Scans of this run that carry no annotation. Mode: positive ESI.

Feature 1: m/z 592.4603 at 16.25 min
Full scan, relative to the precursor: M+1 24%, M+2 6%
strong (>30%): 70.958 80.101 232.967 445.246 548.505

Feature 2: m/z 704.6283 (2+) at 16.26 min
strong (>30%): 105.070 184.073 358.310 359.313 360.317 385.329 386.332
medium (5-30%): 106.073 376.339 377.343 384.325 402.354 403.359 641.589

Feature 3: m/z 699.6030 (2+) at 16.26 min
strong (>30%): 105.070 382.308 384.325 399.334
medium (5-30%): 106.774 117.070 131.085 131.281 132.720 145.101 355.298 400.317 401.353 417.346

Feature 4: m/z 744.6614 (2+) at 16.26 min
strong (>30%): 105.070 384.325 386.341 401.352
medium (5-30%): 60.081 117.070 122.096 131.086 355.298 382.310 399.336 400.319 403.365 417.348

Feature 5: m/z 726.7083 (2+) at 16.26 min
strong (>30%): 100.112 381.383 645.626
medium (5-30%): 117.138 118.827 120.751 131.882 230.141 364.356 383.399 384.327 397.378 472.898 663.635

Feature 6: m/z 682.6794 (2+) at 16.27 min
strong (>30%): 100.112 381.383 382.387 646.631
medium (5-30%): 101.115 117.138 364.357 365.360
weak (<5%): 83.085 355.367 619.614

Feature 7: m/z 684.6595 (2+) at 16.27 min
strong (>30%): 105.070 384.326 385.329 402.354
medium (5-30%): 100.112 117.070 131.086 145.101 355.299 356.301 382.385 383.390 401.352 648.634

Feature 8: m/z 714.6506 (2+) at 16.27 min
strong (>30%): 58.065 105.070 358.309 384.325 386.341 401.351
medium (5-30%): 117.070 128.033 131.086 237.750 239.838 420.940 648.688 694.505

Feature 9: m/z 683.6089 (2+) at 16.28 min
strong (>30%): 100.112 382.387 384.326 647.635
medium (5-30%): 101.115 105.070 117.070 131.085 145.101 355.300 365.360 381.383 383.390 401.352

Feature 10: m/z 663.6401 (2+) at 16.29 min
strong (>30%): 100.112 381.384 645.631
medium (5-30%): 117.138 364.356
weak (<5%): 82.014 83.085 195.759 332.002 495.264 640.569 645.526

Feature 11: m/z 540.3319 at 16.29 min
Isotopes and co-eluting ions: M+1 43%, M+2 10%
strong (>30%): 90.928 95.903 132.940 154.023

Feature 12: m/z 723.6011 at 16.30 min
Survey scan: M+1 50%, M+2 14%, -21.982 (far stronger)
strong (>30%): 723.600
medium (5-30%): 91.991
weak (<5%): 57.978 59.049 79.065 107.983 204.028 221.750 238.015 355.286 702.086

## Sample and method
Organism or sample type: Homo sapiens
Acquired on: Thermo Q Exactive Orbitrap
This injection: strain: A549; time: 24 hours; method: reversed phase C30, positive mode; genotype: wild type; treatment: 13C3 serine tracer; material: lung cancer cells
Title: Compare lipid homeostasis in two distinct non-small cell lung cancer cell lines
